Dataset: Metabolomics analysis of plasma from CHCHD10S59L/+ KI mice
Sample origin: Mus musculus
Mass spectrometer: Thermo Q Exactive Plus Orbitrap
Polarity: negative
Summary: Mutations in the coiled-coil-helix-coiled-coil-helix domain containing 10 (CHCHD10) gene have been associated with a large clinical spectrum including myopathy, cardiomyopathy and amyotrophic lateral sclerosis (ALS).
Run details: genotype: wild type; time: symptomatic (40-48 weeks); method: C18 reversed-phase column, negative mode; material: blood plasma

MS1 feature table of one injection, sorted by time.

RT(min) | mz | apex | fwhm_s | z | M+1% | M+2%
5.26 | 348.006 | 4.1e5 | 3 | 1 | 12 | -
5.26 | 333.041 | 1.8e5 | 4 | - | - | -
5.26 | 287.044 | 1.6e5 | 4 | 1 | 15 | -
5.27 | 113.925 | 3.2e5 | 24 | - | - | -
5.27 | 118.926 | 2.8e5 | 3 | - | - | -
5.27 | 117.918 | 1.9e5 | 13 | - | - | -
5.30 | 146.960 | 2.4e5 | 124 | - | - | -
5.31 | 186.077 | 1.9e5 | 10 | - | - | -
5.33 | 118.926 | 2.8e5 | 5 | - | - | -
5.33 | 100.003 | 1.6e5 | 3 | - | - | -
5.37 | 131.034 | 4.4e5 | 303 | - | - | -
5.39 | 301.057 | 1.6e5 | 3 | 1 | 12 | -
5.41 | 118.926 | 2.8e5 | 2 | - | - | -
5.41 | 185.042 | 1.8e5 | 7 | 1 | 13 | -
5.44 | 261.979 | 2.3e5 | 11 | - | - | -
5.44 | 118.926 | 2.7e5 | 2 | - | - | -
5.45 | 119.034 | 3.6e5 | 34 | - | - | -
5.52 | 102.956 | 1.6e5 | 60 | - | - | -
5.53 | 118.926 | 2.7e5 | 7 | - | - | -
5.57 | 428.112 | 1.0e6 | 3 | 1 | 20 | 34
5.58 | 414.097 | 1.7e5 | 3 | 1 | 27 | 34
5.59 | 125.023 | 2.9e5 | 5 | - | - | -
5.62 | 132.867 | 2.8e5 | 32 | - | - | -
5.62 | 118.926 | 2.8e5 | 4 | - | - | -
5.62 | 195.077 | 2.3e5 | 4 | - | - | -
5.65 | 103.039 | 2.0e5 | 33 | - | - | -
5.65 | 184.061 | 4.6e5 | 3 | - | - | -
5.67 | 118.926 | 2.7e5 | 2 | - | - | -
5.69 | 176.038 | 8.0e5 | 5 | - | - | -
5.71 | 118.926 | 2.8e5 | 3 | - | - | -
5.73 | 113.925 | 3.2e5 | 9 | - | - | -
5.73 | 202.018 | 4.1e5 | 4 | 1 | 10 | -
5.75 | 113.925 | 3.2e5 | 3 | - | - | -
5.76 | 230.103 | 1.6e5 | 5 | 1 | 14 | -
5.76 | 118.926 | 2.7e5 | 2 | - | - | -
5.77 | 200.092 | 3.2e5 | 3 | 1 | 12 | -
5.78 | 109.065 | 8.3e5 | 3 | 1 | 8 | -
5.79 | 153.055 | 5.6e5 | 3 | 1 | 10 | -
5.79 | 171.066 | 5.3e5 | 3 | 1 | 7 | -
5.80 | 212.054 | 2.0e5 | 4 | - | - | -
5.82 | 117.055 | 3.9e5 | 11 | - | - | -
5.82 | 365.136 | 2.1e5 | 4 | 1 | 18 | -
5.83 | 118.926 | 2.7e5 | 5 | - | - | -
5.86 | 189.076 | 2.8e5 | 3 | 1 | 7 | -
5.87 | 118.926 | 2.7e5 | 2 | - | - | -
5.87 | 387.115 | 2.1e5 | 1 | - | - | -
5.88 | 119.034 | 3.4e5 | 3 | - | - | -
5.89 | 118.926 | 2.8e5 | 2 | - | - | -
5.93 | 136.871 | 2.9e5 | 77 | - | - | -
5.94 | 395.194 | 1.6e5 | 9 | 1 | 19 | -
5.95 | 118.926 | 2.7e5 | 3 | - | - | -
5.96 | 119.034 | 3.4e5 | 10 | - | - | -
5.97 | 118.926 | 2.9e5 | 2 | - | - | -
5.97 | 236.930 | 1.7e5 | 140 | - | - | -
5.99 | 129.055 | 1.6e5 | 49 | - | - | -
6.01 | 187.061 | 2.3e5 | 7 | - | - | -
6.02 | 182.053 | 2.1e5 | 4 | - | - | -
6.03 | 175.097 | 2.9e5 | 3 | 1 | 12 | -
6.03 | 118.926 | 2.8e5 | 2 | - | - | -
6.03 | 125.023 | 3.6e5 | 10 | - | - | -
6.06 | 202.108 | 2.6e5 | 3 | 1 | 10 | -
6.06 | 173.081 | 1.9e5 | 5 | - | - | -
6.09 | 132.867 | 2.9e5 | 20 | - | - | -
6.09 | 118.926 | 2.6e5 | 4 | - | - | -
6.19 | 118.926 | 2.7e5 | 5 | - | - | -
6.19 | 146.960 | 3.2e5 | 68 | - | - | -
6.23 | 118.926 | 3.1e5 | 3 | - | - | -
6.24 | 168.066 | 2.6e5 | 4 | 1 | 9 | -
6.25 | 131.070 | 4.3e5 | 4 | 1 | 8 | -
6.25 | 289.974 | 3.1e5 | 58 | - | - | -
6.26 | 259.130 | 2.5e5 | 3 | - | - | -
6.27 | 229.003 | 1.6e5 | 49 | - | - | -
6.29 | 202.108 | 7.6e5 | 3 | 1 | 9 | -
6.29 | 156.066 | 3.1e5 | 4 | - | - | -
6.30 | 101.060 | 4.6e5 | 56 | 1 | 7 | -
6.30 | 274.003 | 2.0e5 | 8 | - | - | -
6.31 | 118.926 | 2.7e5 | 2 | - | - | -
6.32 | 167.032 | 8.6e5 | 44 | - | - | -
6.32 | 118.926 | 2.8e5 | 1 | - | - | -
6.33 | 146.053 | 4.6e5 | 49 | - | - | -
6.34 | 158.081 | 2.6e5 | 5 | - | - | -
6.37 | 118.926 | 2.6e5 | 3 | - | - | -
6.37 | 385.091 | 2.5e5 | 3 | - | - | -
6.40 | 276.157 | 2.5e5 | 6 | - | - | -
6.41 | 118.926 | 2.6e5 | 1 | - | - | -
6.44 | 169.014 | 2.8e5 | 3 | 1 | 8 | -
6.46 | 118.926 | 2.6e5 | 2 | - | - | -
6.46 | 190.054 | 3.0e5 | 4 | - | - | -
6.49 | 259.130 | 7.0e5 | 3 | 1 | 11 | -
6.51 | 118.926 | 2.6e5 | 2 | - | - | -
6.51 | 219.087 | 6.9e5 | 21 | 1 | 10 | -
6.51 | 222.077 | 4.8e5 | 4 | 1 | 16 | -
6.53 | 119.034 | 3.5e5 | 44 | - | - | -
6.53 | 285.182 | 3.1e5 | 3 | 1 | 17 | -
6.53 | 118.926 | 2.8e5 | 2 | - | - | -
6.55 | 117.918 | 2.2e5 | 66 | - | - | -
6.56 | 118.926 | 2.7e5 | 1 | - | - | -
6.57 | 90.932 | 2.3e5 | 202 | - | - | -
6.57 | 118.926 | 3.2e5 | 2 | - | - | -
6.58 | 226.069 | 1.7e5 | 4 | - | - | -
6.59 | 337.144 | 1.8e5 | 3 | - | - | -
6.60 | 144.923 | 8.3e5 | 137 | - | - | -
6.62 | 171.066 | 1.6e5 | 32 | - | - | -
6.65 | 118.926 | 2.9e5 | 3 | - | - | -
6.65 | 217.062 | 1.6e5 | 4 | - | - | -
6.68 | 139.039 | 2.5e5 | 25 | - | - | -
6.69 | 118.926 | 2.9e5 | 2 | - | - | -
6.72 | 118.926 | 2.7e5 | 2 | - | - | -
6.74 | 202.108 | 9.5e5 | 5 | 1 | 11 | -
6.74 | 146.960 | 3.1e5 | 8 | - | - | -
6.77 | 289.051 | 2.5e5 | 4 | - | - | -
6.77 | 250.034 | 9.5e5 | 4 | 1 | 10 | -
6.77 | 321.149 | 4.9e5 | 3 | 1 | 13 | -
6.77 | 206.043 | 2.6e5 | 3 | - | - | -
6.77 | 272.016 | 2.4e5 | 4 | - | - | -
6.77 | 312.004 | 1.9e5 | 3 | 1 | 15 | -
6.77 | 352.917 | 1.6e5 | 3 | - | - | -
6.78 | 123.031 | 6.3e5 | 3 | 1 | 8 | -
6.78 | 122.024 | 3.1e5 | 4 | - | - | -
6.78 | 372.974 | 2.7e5 | 3 | - | - | -
6.78 | 281.972 | 1.6e5 | 3 | - | - | -
6.78 | 314.209 | 2.2e5 | 3 | 1 | 15 | -
6.81 | 118.926 | 3.2e5 | 5 | - | - | -
6.85 | 83.049 | 2.3e5 | 4 | - | - | -
6.87 | 199.061 | 1.7e5 | 4 | - | - | -
6.89 | 244.119 | 9.2e5 | 5 | 1 | 11 | -
6.89 | 118.926 | 3.0e5 | 5 | - | - | -
6.90 | 226.108 | 2.9e5 | 5 | 1 | 13 | -
6.91 | 216.981 | 7.1e5 | 8 | 1 | 9 | 5
6.91 | 118.926 | 2.6e5 | 1 | - | - | -
6.92 | 279.102 | 4.3e5 | 3 | 1 | 12 | -
6.92 | 136.871 | 3.2e5 | 93 | - | - | -
6.95 | 293.115 | 4.8e5 | 3 | 1 | 18 | -
6.95 | 118.926 | 2.8e5 | 2 | - | - | -
6.96 | 251.114 | 2.7e5 | 8 | - | - | -
6.97 | 118.926 | 2.7e5 | 2 | - | - | -
6.98 | 143.070 | 3.7e5 | 3 | 1 | 11 | 18
7.00 | 118.926 | 2.6e5 | 1 | - | - | -
7.01 | 158.081 | 7.6e5 | 4 | 1 | 8 | -
7.02 | 118.926 | 2.7e5 | 1 | - | - | -
7.03 | 96.968 | 3.5e5 | 13 | - | - | -
7.03 | 190.982 | 2.8e5 | 10 | - | - | -
7.04 | 109.028 | 3.4e5 | 11 | 1 | 10 | -
7.05 | 118.926 | 2.7e5 | 2 | - | - | -
7.05 | 146.960 | 3.3e5 | 12 | - | - | -
7.06 | 61.987 | 3.4e5 | 257 | - | - | -
7.06 | 157.050 | 1.6e5 | 7 | - | - | -
7.07 | 118.926 | 2.9e5 | 2 | - | - | -
7.08 | 96.968 | 3.2e5 | 109 | - | - | -
7.08 | 231.135 | 1.6e5 | 3 | - | - | -
7.10 | 340.984 | 2.6e5 | 4 | - | - | -
7.10 | 425.103 | 2.2e5 | 4 | 1 | 25 | -
7.11 | 215.868 | 8.1e5 | 310 | - | - | -
7.11 | 277.977 | 3.5e5 | 3 | - | - | -
7.11 | 379.092 | 3.5e5 | 3 | 1 | 21 | -
7.11 | 118.926 | 2.9e5 | 3 | - | - | -
7.11 | 368.979 | 2.9e5 | 4 | - | - | -
7.11 | 355.000 | 2.2e5 | 4 | 1 | 17 | -
7.12 | 217.865 | 5.1e5 | 351 | - | - | -
7.12 | 308.009 | 4.7e5 | 4 | 1 | 15 | -
7.12 | 236.010 | 4.7e5 | 4 | 1 | 10 | 29
7.12 | 314.026 | 2.9e5 | 4 | - | - | -
7.12 | 144.923 | 9.2e5 | 44 | - | - | -
7.12 | 322.974 | 2.2e5 | 4 | 1 | 20 | -
7.12 | 189.076 | 1.7e5 | 54 | - | - | -
7.12 | 134.874 | 2.9e5 | 164 | - | - | -
7.12 | 156.102 | 1.8e5 | 7 | - | - | -
7.13 | 327.167 | 4.7e5 | 3 | 1 | 17 | -
7.13 | 118.926 | 2.8e5 | 2 | - | - | -
7.14 | 201.096 | 3.5e5 | 9 | 1 | 12 | -
7.14 | 268.081 | 2.3e5 | 9 | - | - | -
7.16 | 234.077 | 2.8e5 | 4 | - | - | -
7.17 | 118.926 | 2.7e5 | 3 | - | - | -
7.20 | 261.008 | 3.1e5 | 5 | - | - | -
7.21 | 118.926 | 2.8e5 | 1 | - | - | -
7.21 | 146.960 | 3.2e5 | 8 | - | - | -
7.25 | 226.108 | 2.7e5 | 6 | - | - | -
7.27 | 244.119 | 7.7e5 | 6 | - | - | -
7.29 | 201.076 | 3.8e5 | 17 | - | - | -
7.29 | 118.926 | 2.9e5 | 2 | - | - | -
7.29 | 273.146 | 2.3e5 | 4 | 1 | 15 | -
7.29 | 314.173 | 3.9e5 | 3 | 1 | 15 | -
7.31 | 180.033 | 8.3e5 | 7 | 1 | 7 | -
7.31 | 363.027 | 3.7e5 | 3 | 1 | 11 | -
7.31 | 272.024 | 2.5e5 | 3 | - | - | -
7.31 | 302.056 | 2.2e5 | 4 | 1 | 12 | -
7.31 | 308.073 | 1.9e5 | 4 | - | - | -
7.31 | 111.080 | 3.2e5 | 3 | 1 | 9 | -
7.31 | 317.021 | 2.5e5 | 3 | - | - | -
7.31 | 203.092 | 2.3e5 | 6 | - | - | -
7.31 | 230.056 | 1.8e5 | 3 | - | - | -
7.33 | 119.034 | 3.6e5 | 23 | - | - | -
7.35 | 118.926 | 2.7e5 | 2 | - | - | -
7.38 | 118.926 | 2.8e5 | 2 | - | - | -
7.39 | 217.017 | 3.3e5 | 5 | - | - | -
7.40 | 131.070 | 4.9e5 | 4 | 1 | 7 | -
7.40 | 275.162 | 1.7e5 | 3 | - | - | -
7.42 | 220.119 | 1.7e5 | 6 | - | - | -
7.43 | 201.889 | 2.0e5 | 12 | - | - | -
7.44 | 118.926 | 3.0e5 | 3 | - | - | -
7.45 | 119.034 | 3.6e5 | 11 | - | - | -
7.46 | 211.918 | 2.1e5 | 127 | - | - | -
7.47 | 61.987 | 3.1e5 | 22 | - | - | -
7.47 | 317.092 | 2.0e5 | 7 | - | - | -
7.48 | 230.997 | 1.1e6 | 6 | 1 | 8 | -
7.49 | 170.082 | 5.6e5 | 4 | 1 | 11 | -
7.50 | 246.992 | 2.4e5 | 7 | - | - | -
7.50 | 118.926 | 2.9e5 | 3 | - | - | -
7.54 | 202.018 | 3.0e5 | 5 | 1 | 8 | -
7.55 | 243.135 | 8.0e5 | 4 | 1 | 12 | -
7.55 | 202.108 | 3.2e5 | 3 | - | - | -
7.55 | 203.056 | 1.9e5 | 21 | - | - | -
7.55 | 151.039 | 1.7e5 | 4 | - | - | -
7.56 | 107.049 | 2.1e5 | 4 | - | - | -
7.56 | 217.017 | 2.2e5 | 5 | 1 | 12 | -
7.57 | 118.926 | 2.9e5 | 5 | - | - | -
7.58 | 144.923 | 1.0e6 | 21 | - | - | -
7.58 | 119.034 | 3.7e5 | 30 | - | - | -
7.58 | 299.198 | 2.0e5 | 3 | 1 | 20 | -
7.61 | 118.926 | 2.8e5 | 2 | - | - | -
7.61 | 247.073 | 2.1e5 | 4 | 1 | 19 | -
7.62 | 328.990 | 3.0e5 | 4 | - | - | -
7.62 | 331.140 | 2.5e5 | 7 | - | - | -
7.62 | 285.135 | 1.9e5 | 7 | - | - | -
7.62 | 178.977 | 2.0e5 | 318 | - | - | -
7.63 | 118.926 | 2.9e5 | 4 | - | - | -
7.63 | 318.961 | 1.9e5 | 3 | - | - | -
7.63 | 144.045 | 2.4e5 | 6 | - | - | -
7.63 | 271.966 | 1.7e5 | 3 | - | - | -
7.64 | 330.987 | 1.8e5 | 4 | - | - | -
7.64 | 307.905 | 1.7e5 | 3 | - | - | -
7.64 | 200.986 | 2.2e5 | 7 | - | - | -
7.66 | 146.960 | 3.7e5 | 33 | - | - | -
7.68 | 295.140 | 3.1e5 | 4 | 1 | 13 | -
7.69 | 181.048 | 5.0e5 | 25 | - | - | -
7.69 | 179.071 | 3.0e5 | 3 | - | - | -
7.70 | 190.050 | 2.0e5 | 4 | - | - | -
7.70 | 118.926 | 2.9e5 | 2 | - | - | -
7.70 | 216.124 | 2.5e5 | 4 | 1 | 12 | -
7.71 | 235.072 | 8.3e5 | 4 | 1 | 12 | -
7.73 | 155.070 | 2.2e5 | 4 | 1 | 16 | -
7.73 | 401.203 | 1.1e6 | 3 | 1 | 18 | 4
7.73 | 257.115 | 1.7e5 | 15 | - | - | -
7.74 | 118.926 | 3.0e5 | 2 | - | - | -
7.74 | 188.092 | 2.0e5 | 5 | - | - | -
7.74 | 263.068 | 2.0e5 | 4 | - | - | -
7.75 | 299.198 | 3.0e5 | 3 | 1 | 18 | -
7.76 | 186.113 | 4.3e5 | 20 | - | - | -
7.77 | 260.054 | 2.8e5 | 4 | 1 | 18 | -
7.78 | 118.926 | 2.9e5 | 1 | - | - | -
7.79 | 244.119 | 2.2e5 | 9 | - | - | -
7.80 | 144.923 | 9.6e5 | 10 | - | - | -
7.80 | 118.926 | 3.0e5 | 1 | - | - | -
7.81 | 230.997 | 1.9e5 | 7 | - | - | -
7.81 | 171.066 | 3.0e5 | 7 | - | - | -
7.82 | 290.015 | 2.4e5 | 4 | 1 | 11 | -
7.84 | 212.093 | 2.9e5 | 5 | 1 | 12 | -
7.85 | 233.103 | 2.7e5 | 10 | - | - | -
7.85 | 258.135 | 5.3e5 | 4 | 1 | 16 | -
7.86 | 118.926 | 2.8e5 | 3 | - | - | -
7.86 | 412.175 | 5.9e5 | 3 | 1 | 18 | -
7.89 | 93.033 | 2.0e5 | 4 | - | - | -
7.89 | 226.069 | 3.8e5 | 4 | 1 | 11 | -
7.89 | 165.019 | 2.5e5 | 49 | - | - | -
7.90 | 118.926 | 2.8e5 | 1 | - | - | -
7.92 | 240.979 | 2.5e5 | 9 | - | - | -
7.92 | 144.923 | 1.1e6 | 6 | - | - | -
7.93 | 290.034 | 3.3e5 | 4 | 1 | 13 | -
7.93 | 93.033 | 1.8e5 | 2 | - | - | -
7.93 | 226.108 | 1.0e6 | 3 | 1 | 15 | -
7.94 | 118.926 | 3.0e5 | 2 | - | - | -
7.95 | 442.185 | 2.6e5 | 5 | - | - | -
7.95 | 146.960 | 3.9e5 | 11 | - | - | -
7.95 | 474.212 | 3.0e5 | 5 | - | - | -
7.95 | 319.113 | 3.7e5 | 4 | 1 | 24 | -
7.96 | 118.926 | 2.8e5 | 2 | - | - | -
7.97 | 241.119 | 9.5e5 | 3 | 1 | 12 | -
7.99 | 146.960 | 4.1e5 | 14 | - | - | -
7.99 | 283.083 | 2.2e5 | 4 | 1 | 14 | -
7.99 | 118.926 | 3.1e5 | 5 | - | - | -
8.00 | 260.151 | 2.0e5 | 3 | 1 | 22 | -
8.01 | 203.092 | 3.8e5 | 9 | - | - | -
8.01 | 199.058 | 1.7e5 | 6 | - | - | -
8.02 | 185.081 | 4.4e5 | 7 | - | - | -
8.02 | 213.077 | 3.1e5 | 8 | - | - | -
8.03 | 144.922 | 9.5e5 | 6 | - | - | -
8.03 | 172.097 | 1.6e5 | 5 | - | - | -
8.03 | 190.050 | 2.5e5 | 3 | - | - | -
8.03 | 233.103 | 3.8e5 | 5 | - | - | -
8.04 | 223.181 | 7.4e5 | 62 | - | - | -
8.06 | 250.112 | 1.9e5 | 4 | 1 | 14 | -
8.07 | 383.159 | 2.2e5 | 4 | 1 | 20 | -
8.07 | 355.149 | 2.1e5 | 3 | 1 | 22 | -
8.07 | 144.922 | 1.0e6 | 2 | - | - | -
8.07 | 118.926 | 3.1e5 | 6 | - | - | -
8.07 | 281.147 | 1.9e5 | 6 | - | - | -
8.08 | 212.140 | 1.6e5 | 5 | - | - | -
8.08 | 170.118 | 2.1e5 | 5 | - | - | -
8.09 | 258.135 | 7.6e5 | 3 | 1 | 14 | -
8.09 | 282.141 | 5.5e5 | 5 | - | - | -
8.10 | 187.051 | 1.0e6 | 3 | 1 | 12 | -
8.10 | 266.128 | 3.5e5 | 6 | 1 | 12 | -
8.11 | 149.023 | 6.1e5 | 7 | 1 | 12 | -
8.11 | 444.201 | 4.6e5 | 3 | - | - | -
8.11 | 307.163 | 2.0e5 | 5 | - | - | -
8.11 | 165.055 | 2.2e5 | 4 | - | - | -
8.12 | 226.070 | 7.3e5 | 4 | - | - | -
8.12 | 119.034 | 3.3e5 | 20 | - | - | -
8.15 | 213.005 | 4.9e5 | 10 | - | - | -
8.16 | 279.990 | 2.7e5 | 9 | - | - | -
8.16 | 213.998 | 2.7e5 | 9 | 1 | 14 | -
8.16 | 110.975 | 2.0e5 | 11 | - | - | -
8.17 | 215.092 | 2.4e5 | 10 | - | - | -
8.19 | 118.926 | 2.9e5 | 2 | - | - | -
8.20 | 361.118 | 1.8e5 | 5 | - | - | -
8.21 | 216.124 | 1.1e6 | 5 | 1 | 10 | -
8.21 | 144.923 | 1.1e6 | 17 | - | - | -
8.22 | 307.097 | 1.8e5 | 11 | - | - | -
8.22 | 255.088 | 5.7e5 | 5 | - | - | -
8.22 | 146.960 | 3.9e5 | 2 | - | - | -
8.22 | 339.166 | 3.1e5 | 4 | 1 | 18 | -
8.24 | 192.928 | 2.0e5 | 209 | - | - | -
8.25 | 184.097 | 1.9e5 | 3 | 1 | 14 | -
8.25 | 228.124 | 3.1e5 | 3 | 1 | 13 | -
8.25 | 118.926 | 3.1e5 | 6 | - | - | -
8.26 | 228.033 | 2.2e5 | 5 | 1 | 14 | -
8.29 | 214.108 | 7.9e5 | 3 | 1 | 10 | -
8.29 | 361.106 | 3.5e5 | 4 | 1 | 17 | -
8.29 | 174.055 | 1.7e5 | 3 | - | - | -
8.30 | 118.926 | 3.2e5 | 3 | - | - | -
8.31 | 258.135 | 2.4e5 | 4 | 1 | 14 | -
8.32 | 257.151 | 2.8e5 | 4 | - | - | -
8.33 | 146.960 | 4.4e5 | 12 | - | - | -
8.33 | 177.956 | 2.5e5 | 140 | - | - | -
8.34 | 240.135 | 1.7e5 | 4 | - | - | -
8.35 | 118.926 | 2.9e5 | 1 | - | - | -
8.36 | 309.107 | 5.6e5 | 3 | 1 | 13 | 6
8.37 | 198.113 | 6.9e5 | 3 | - | - | -
8.37 | 363.120 | 1.0e6 | 3 | 1 | 18 | 3
8.38 | 117.918 | 3.7e5 | 107 | - | - | -
8.38 | 118.926 | 2.8e5 | 1 | - | - | -
8.38 | 228.124 | 2.3e5 | 3 | 1 | 14 | -
8.38 | 132.922 | 3.6e5 | 117 | - | - | -
8.38 | 398.102 | 3.5e5 | 4 | 1 | 23 | 39
8.38 | 333.183 | 2.4e5 | 3 | - | - | -
8.39 | 92.927 | 8.1e5 | 1 | - | - | -
8.39 | 205.839 | 5.6e5 | 1 | - | - | -
8.39 | 94.924 | 5.4e5 | 2 | - | - | -
8.39 | 207.836 | 5.1e5 | 1 | - | - | -
8.39 | 164.927 | 5.1e5 | 89 | - | - | -
8.39 | 104.953 | 4.3e5 | 1 | - | - | -
8.39 | 342.000 | 2.1e5 | 1 | - | - | -
8.39 | 113.988 | 1.9e5 | 67 | - | - | -
8.39 | 225.062 | 1.8e5 | 1 | - | - | -
8.39 | 166.924 | 1.7e5 | 57 | - | - | -
8.40 | 118.926 | 3.2e5 | 1 | - | - | -
8.41 | 240.124 | 1.7e5 | 5 | - | - | -
8.42 | 142.086 | 1.8e5 | 15 | - | - | -
8.42 | 186.077 | 2.3e5 | 14 | - | - | -
8.43 | 157.011 | 2.6e5 | 88 | - | - | -
8.43 | 315.049 | 1.8e5 | 4 | 1 | 18 | -
8.44 | 138.019 | 9.5e5 | 4 | 1 | 7 | -
8.44 | 283.083 | 2.5e5 | 4 | 1 | 13 | -
8.46 | 190.928 | 2.4e5 | 415 | - | - | -
8.46 | 160.976 | 2.9e5 | 39 | - | - | -
8.46 | 227.092 | 1.6e5 | 8 | - | - | -
8.47 | 118.926 | 3.2e5 | 5 | - | - | -
8.48 | 215.092 | 4.3e5 | 5 | 1 | 13 | -
8.48 | 146.960 | 4.3e5 | 10 | - | - | -
8.49 | 237.086 | 2.1e5 | 5 | - | - | -
8.49 | 175.959 | 2.0e5 | 89 | - | - | -
8.49 | 173.925 | 2.0e5 | 195 | - | - | -
8.50 | 203.092 | 6.1e5 | 8 | - | - | -
8.50 | 215.103 | 2.6e5 | 5 | - | - | -
8.50 | 495.120 | 1.7e5 | 3 | 1 | 22 | -
8.51 | 135.044 | 2.1e5 | 6 | - | - | -
8.52 | 199.061 | 1.8e5 | 3 | - | - | -
8.52 | 260.054 | 7.6e5 | 3 | 1 | 12 | -
8.52 | 184.915 | 1.6e5 | 50 | - | - | -
8.54 | 180.972 | 3.3e5 | 43 | - | - | -
8.54 | 118.926 | 2.9e5 | 5 | - | - | -
8.54 | 310.932 | 2.2e5 | 42 | - | - | -
8.55 | 426.191 | 4.7e5 | 3 | 1 | 21 | -
8.55 | 130.086 | 3.2e5 | 4 | - | - | -
8.55 | 240.085 | 2.8e5 | 4 | - | - | -
8.56 | 247.119 | 2.0e5 | 5 | - | - | -
8.56 | 219.030 | 2.0e5 | 7 | - | - | -
8.57 | 242.103 | 3.4e5 | 7 | 1 | 12 | -
8.57 | 158.978 | 3.3e5 | 91 | - | - | -
8.57 | 240.051 | 2.5e5 | 3 | - | - | -
8.58 | 243.135 | 2.2e5 | 4 | - | - | -
8.58 | 242.944 | 6.5e5 | 57 | - | - | -
8.58 | 240.124 | 4.8e5 | 4 | 1 | 14 | -
8.58 | 187.097 | 4.3e5 | 4 | 1 | 11 | -
8.58 | 248.961 | 3.3e5 | 38 | - | - | -
8.59 | 283.130 | 4.2e5 | 5 | 1 | 19 | -
8.60 | 316.948 | 1.6e5 | 27 | - | - | -
8.61 | 258.146 | 1.6e5 | 2 | - | - | -
8.61 | 288.146 | 3.1e5 | 4 | 1 | 16 | -
8.61 | 315.042 | 2.5e5 | 1 | - | - | -
